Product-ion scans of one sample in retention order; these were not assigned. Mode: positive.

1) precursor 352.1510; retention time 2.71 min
mass/charge int
134.099 0.38
161.096 1.00
178.122 0.48
180.084 0.38
201.092 0.46
220.108 0.41
238.174 0.46
276.130 0.42
306.174 0.41
335.174 0.60

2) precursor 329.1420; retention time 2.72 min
mass/charge int
109.062 0.23
112.109 0.30
114.057 0.31
123.082 0.30
132.069 0.38
168.098 0.28
175.117 0.28
178.086 0.24
196.135 0.39
311.161 1.00

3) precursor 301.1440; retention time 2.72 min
mass/charge int
70.064 0.10
72.085 0.08
86.096 0.16
109.064 0.08
116.075 0.27
123.081 1.00
123.089 0.20
168.105 0.12
237.163 0.11
283.169 0.19

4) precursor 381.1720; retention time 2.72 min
mass/charge int
109.070 0.14
110.074 0.15
120.084 0.21
123.080 0.38
123.090 0.33
132.081 0.15
149.096 1.00
150.102 0.22
220.133 0.17
280.153 0.19

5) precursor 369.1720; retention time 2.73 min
mass/charge int
160.069 0.67
175.106 0.45
177.098 0.41
194.120 0.59
235.145 1.00
281.151 1.00
324.189 0.40
351.191 0.46
352.187 0.44
352.220 0.50

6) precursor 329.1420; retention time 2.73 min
mass/charge int
105.070 0.23
109.070 0.28
111.078 0.30
123.081 0.37
126.058 0.31
132.064 0.37
160.061 0.31
160.070 0.23
283.159 0.48
311.161 1.00

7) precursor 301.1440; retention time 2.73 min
mass/charge int
70.068 0.14
86.099 0.18
109.069 0.22
116.071 0.28
123.081 1.00
123.090 0.22
126.095 0.11
237.161 0.12
283.159 0.14
283.173 0.16

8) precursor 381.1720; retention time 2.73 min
mass/charge int
122.080 0.50
123.086 0.45
136.094 0.57
149.082 0.51
149.095 0.96
189.089 0.46
206.117 0.49
301.151 0.46
318.185 1.00
381.169 0.68

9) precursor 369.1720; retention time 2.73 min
mass/charge int
177.095 0.61
177.115 0.56
194.120 0.79
235.147 0.69
237.144 1.00
251.117 0.65
251.148 0.80
281.149 0.60
324.195 0.82
352.197 0.76

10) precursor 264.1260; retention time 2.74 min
mass/charge int
120.079 0.48
121.088 0.50
134.094 0.51
158.100 0.62
160.113 0.87
162.128 0.52
176.146 0.47
218.157 0.93
228.136 1.00
246.152 0.83

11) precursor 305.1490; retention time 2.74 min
mass/charge int
98.061 0.72
118.050 0.48
174.065 0.62
176.106 0.48
188.105 0.51
200.069 1.00
206.123 0.60
249.124 0.85
260.163 0.56
288.130 0.46

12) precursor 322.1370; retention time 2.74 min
mass/charge int
120.081 0.86
121.092 0.94
152.106 0.48
162.095 0.69
162.131 0.87
184.069 0.54
190.124 0.52
232.134 1.00
265.175 0.51
276.152 0.70

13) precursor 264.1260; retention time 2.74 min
mass/charge int
120.088 0.37
121.084 0.28
122.094 0.36
148.113 0.40
160.113 1.00
176.145 0.52
200.143 0.28
218.154 0.70
228.138 0.86
246.167 0.36

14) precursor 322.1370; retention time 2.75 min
mass/charge int
98.064 0.37
120.080 0.52
121.088 0.83
122.095 0.51
139.078 0.47
162.129 1.00
193.132 0.42
232.140 0.34
280.152 0.37
304.155 0.45

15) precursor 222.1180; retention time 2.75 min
mass/charge int
87.043 0.11
121.087 0.54
121.095 0.14
134.102 0.14
136.112 1.00
137.115 0.12
146.098 0.18
148.117 0.12
160.122 0.15
162.129 0.45

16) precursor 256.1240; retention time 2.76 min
mass/charge int
108.081 0.22
109.066 0.32
111.081 0.37
123.079 0.32
150.095 0.30
152.110 0.28
168.100 0.23
178.124 0.28
220.131 0.24
238.144 1.00

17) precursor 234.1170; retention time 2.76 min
mass/charge int
120.079 0.23
121.089 0.22
152.074 0.28
159.104 0.24
160.107 0.18
160.115 0.46
162.128 1.00
174.128 0.30
188.140 0.23
216.138 0.25

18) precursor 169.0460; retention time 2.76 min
mass/charge int
79.060 0.03
105.078 0.03
115.056 1.00
116.046 0.04
116.065 0.04
128.055 0.06
140.050 0.06
141.055 0.03
142.067 0.14
143.068 0.03

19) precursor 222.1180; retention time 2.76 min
mass/charge int
79.058 0.12
87.044 0.21
120.082 0.22
121.089 0.50
124.076 0.14
136.112 1.00
136.120 0.31
146.097 0.27
160.110 0.17
162.129 0.29

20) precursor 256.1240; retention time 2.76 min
mass/charge int
93.074 0.23
109.065 0.26
111.080 0.61
123.082 0.57
150.092 0.25
152.104 0.35
168.103 0.37
195.124 0.31
198.121 0.23
238.143 1.00

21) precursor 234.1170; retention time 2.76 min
mass/charge int
120.080 0.13
121.087 0.32
134.098 0.12
146.101 0.18
152.072 0.12
159.101 0.11
160.114 0.18
162.129 1.00
172.113 0.14
174.125 0.13

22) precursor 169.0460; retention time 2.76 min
mass/charge int
115.054 1.00
116.048 0.12
116.058 0.06
127.055 0.04
128.056 0.07
128.066 0.05
140.045 0.05
140.056 0.06
142.065 0.13
142.079 0.04

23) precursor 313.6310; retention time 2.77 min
mass/charge int
86.099 0.19
96.059 0.22
104.108 1.00
104.114 0.30
109.067 0.18
112.075 0.19
129.070 0.26
156.082 0.90
184.075 0.82
195.114 0.19

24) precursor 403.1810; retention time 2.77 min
mass/charge int
111.050 0.13
129.036 1.00
129.045 0.36
130.061 0.13
144.080 0.13
145.057 0.15
172.080 0.19
177.098 0.15
229.117 0.15
257.097 0.31

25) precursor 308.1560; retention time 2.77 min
mass/charge int
120.083 0.72
121.087 0.52
122.099 0.88
123.078 0.59
123.087 0.44
149.095 0.61
150.090 0.63
202.158 0.92
244.174 0.61
290.176 1.00

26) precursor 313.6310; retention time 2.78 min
mass/charge int
104.104 0.57
104.111 0.64
109.063 0.33
109.081 0.31
112.113 0.68
123.083 0.39
135.085 0.34
144.082 0.36
156.080 1.00
184.073 0.77

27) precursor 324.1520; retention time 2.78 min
mass/charge int
120.084 0.95
121.090 0.66
147.086 0.78
158.094 0.74
193.107 0.77
211.149 0.81
230.125 0.78
231.163 0.77
236.131 0.91
278.176 1.00

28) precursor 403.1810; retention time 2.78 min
mass/charge int
129.038 1.00
130.050 0.10
152.114 0.09
154.070 0.09
177.095 0.11
189.100 0.11
257.089 0.08
257.101 0.13
260.133 0.08
350.142 0.09

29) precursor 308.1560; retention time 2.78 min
mass/charge int
104.109 1.00
122.073 0.44
122.094 0.66
123.082 0.97
164.108 0.49
202.162 0.66
220.132 0.52
244.166 0.53
272.169 0.61
290.188 0.44

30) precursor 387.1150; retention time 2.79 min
mass/charge int
142.030 0.06
144.081 0.18
145.059 0.08
156.081 1.00
229.100 0.32
254.095 0.18
314.119 0.10
314.135 0.06
369.215 0.08
370.234 0.04

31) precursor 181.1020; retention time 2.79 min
mass/charge int
81.044 0.72
91.054 0.30
95.063 0.47
96.064 0.28
96.071 0.30
109.077 0.26
123.090 1.00
135.093 0.33
140.053 0.93
167.072 0.30

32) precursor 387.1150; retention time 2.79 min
mass/charge int
112.063 0.19
145.061 0.28
156.078 1.00
156.088 0.78
159.121 0.18
177.099 0.50
216.163 0.17
229.099 0.56
239.164 0.21
254.094 0.21

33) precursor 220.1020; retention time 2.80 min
mass/charge int
107.074 0.16
138.055 1.00
145.087 0.33
145.096 0.12
146.095 0.41
158.096 0.11
159.103 0.21
160.111 0.13
174.129 0.35
175.124 0.16

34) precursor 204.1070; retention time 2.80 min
mass/charge int
107.072 0.29
120.086 0.19
121.089 1.00
134.097 0.23
145.088 0.44
146.097 0.71
158.098 0.21
160.112 0.64
161.112 0.30
162.129 0.21

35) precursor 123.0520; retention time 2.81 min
mass/charge int
65.042 0.27
67.053 0.27
77.038 0.91
79.055 0.46
80.052 0.86
81.059 0.39
91.051 0.37
95.065 0.42
107.049 0.87
108.057 1.00

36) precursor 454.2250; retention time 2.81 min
mass/charge int
98.097 0.14
112.110 0.17
126.126 0.32
126.133 0.16
144.081 1.00
144.094 0.16
145.060 0.45
217.097 0.69
340.164 0.14
454.225 0.50

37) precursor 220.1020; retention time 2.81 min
mass/charge int
107.073 0.22
130.065 0.17
132.078 0.19
138.054 0.61
145.089 1.00
146.097 0.18
159.104 0.22
160.112 0.25
174.131 0.70
175.134 0.19

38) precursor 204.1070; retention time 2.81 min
mass/charge int
107.072 0.14
121.089 1.00
145.091 0.21
146.097 0.54
146.107 0.13
147.091 0.13
148.119 0.13
160.113 0.78
162.128 0.24
186.129 0.20

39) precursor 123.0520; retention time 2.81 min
mass/charge int
67.055 0.30
77.037 1.00
77.048 0.68
79.055 0.27
79.061 0.27
80.051 0.20
81.058 0.31
91.052 0.24
93.079 0.29
107.048 0.48

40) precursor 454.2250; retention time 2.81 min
mass/charge int
126.129 1.00
144.078 0.86
144.088 0.61
145.059 0.67
145.069 0.43
217.099 0.93
241.096 0.24
279.147 0.20
335.102 0.26
436.247 0.25

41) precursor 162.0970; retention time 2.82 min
mass/charge int
91.054 0.05
106.066 0.06
120.080 0.10
121.089 0.33
131.073 0.10
132.082 0.10
134.096 0.08
146.097 1.00
147.103 0.15
147.115 0.05

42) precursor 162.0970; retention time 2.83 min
mass/charge int
79.056 0.06
117.059 0.09
120.078 0.11
120.085 0.11
121.089 0.38
131.077 0.11
132.082 0.10
134.098 0.09
146.097 1.00
147.102 0.26

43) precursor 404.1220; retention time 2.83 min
mass/charge int
114.064 0.09
127.058 0.12
129.037 1.00
129.069 0.08
130.044 0.09
177.096 0.12
193.122 0.08
257.091 0.14
375.191 0.07
387.205 0.09

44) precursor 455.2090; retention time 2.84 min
mass/charge int
89.061 0.03
114.057 0.05
133.086 0.03
144.082 1.00
145.085 0.08
217.096 0.45
218.105 0.03
239.155 0.03
323.112 0.04
455.211 0.04

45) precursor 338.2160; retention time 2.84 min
mass/charge int
83.087 0.35
100.114 1.00
114.058 0.19
123.078 0.18
181.077 0.15
189.111 0.15
200.113 0.14
250.140 0.14
274.138 0.15
321.187 0.23

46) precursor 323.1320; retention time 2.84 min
mass/charge int
98.061 0.83
122.094 0.33
145.018 0.67
166.087 1.00
189.049 0.78
233.072 0.53
234.141 0.29
234.154 0.25
263.144 0.25
306.176 0.30

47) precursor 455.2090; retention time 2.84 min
mass/charge int
114.055 0.06
114.063 0.03
133.082 0.03
144.081 1.00
145.084 0.06
173.110 0.04
217.097 0.54
218.104 0.06
239.154 0.04
455.204 0.06

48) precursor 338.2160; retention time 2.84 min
mass/charge int
83.086 0.23
100.113 1.00
110.067 0.18
112.113 0.38
123.079 0.18
150.066 0.18
165.127 0.23
169.077 0.25
321.139 0.18
338.215 0.19

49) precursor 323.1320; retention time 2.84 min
mass/charge int
98.058 1.00
110.095 0.33
114.094 0.32
122.098 0.60
138.093 0.33
145.019 0.62
166.087 0.86
179.157 0.33
189.046 0.36
306.168 0.49

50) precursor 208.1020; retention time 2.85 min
mass/charge int
105.071 0.09
108.081 0.14
120.083 0.17
121.087 0.21
122.097 0.15
133.102 0.13
134.096 0.11
147.105 0.17
148.111 0.09
162.129 1.00

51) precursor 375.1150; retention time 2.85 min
mass/charge int
143.069 0.18
143.077 0.17
144.080 0.60
145.076 0.13
146.096 0.14
156.078 0.15
171.091 0.13
173.107 0.66
217.098 1.00
242.152 0.21

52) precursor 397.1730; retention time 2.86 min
mass/charge int
114.054 0.62
136.117 0.62
145.066 1.00
148.115 0.60
163.112 0.99
238.156 0.56
239.127 0.73
268.158 0.54
278.146 0.77
381.257 0.72

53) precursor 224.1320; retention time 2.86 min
mass/charge int
91.054 0.31
96.080 0.57
96.088 0.61
133.079 0.28
136.115 0.37
142.088 0.96
148.115 0.41
164.114 0.30
178.127 1.00
182.098 0.28

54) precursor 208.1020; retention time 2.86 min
mass/charge int
108.084 0.09
120.081 0.13
121.087 0.09
121.096 0.13
122.101 0.10
133.103 0.25
146.099 0.09
147.107 0.13
162.127 1.00
163.130 0.11

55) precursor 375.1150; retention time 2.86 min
mass/charge int
130.066 0.38
143.070 0.21
144.079 0.57
145.074 0.27
151.075 0.22
156.081 0.31
173.108 1.00
200.076 0.24
217.098 0.77
242.149 0.27

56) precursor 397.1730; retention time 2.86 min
mass/charge int
148.115 1.00
163.113 0.35
163.121 0.48
175.098 0.34
179.118 0.35
250.136 0.30
266.107 0.27
294.174 0.28
334.165 0.27
380.201 0.60

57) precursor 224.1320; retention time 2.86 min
mass/charge int
96.084 1.00
109.085 0.30
120.082 0.16
125.070 0.27
133.093 0.16
142.083 0.20
142.091 0.21
143.088 0.15
158.093 0.18
178.125 0.28

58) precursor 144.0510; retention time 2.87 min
mass/charge int
77.039 0.45
91.054 0.27
103.054 0.23
115.054 1.00
116.061 0.27
117.059 0.31
127.054 0.64
128.051 0.58
129.057 0.13
142.067 0.20

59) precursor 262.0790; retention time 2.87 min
mass/charge int
94.072 0.08
103.053 0.07
105.070 0.41
107.053 0.09
133.065 1.00
134.064 0.07
134.097 0.08
147.081 0.14
147.093 0.16
173.119 0.12

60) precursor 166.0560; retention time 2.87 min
mass/charge int
77.038 0.28
84.960 0.75
91.054 0.27
103.052 1.00
103.060 0.56
120.082 0.82
121.075 0.45
139.056 0.66
140.052 0.41
150.093 0.28

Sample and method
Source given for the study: cover crops
Preparation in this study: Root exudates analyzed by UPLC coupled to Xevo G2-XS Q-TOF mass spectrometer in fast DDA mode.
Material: root exudate
Project: CoverCrop RootExudates LCMS/MS DDA
Tags: cover crops
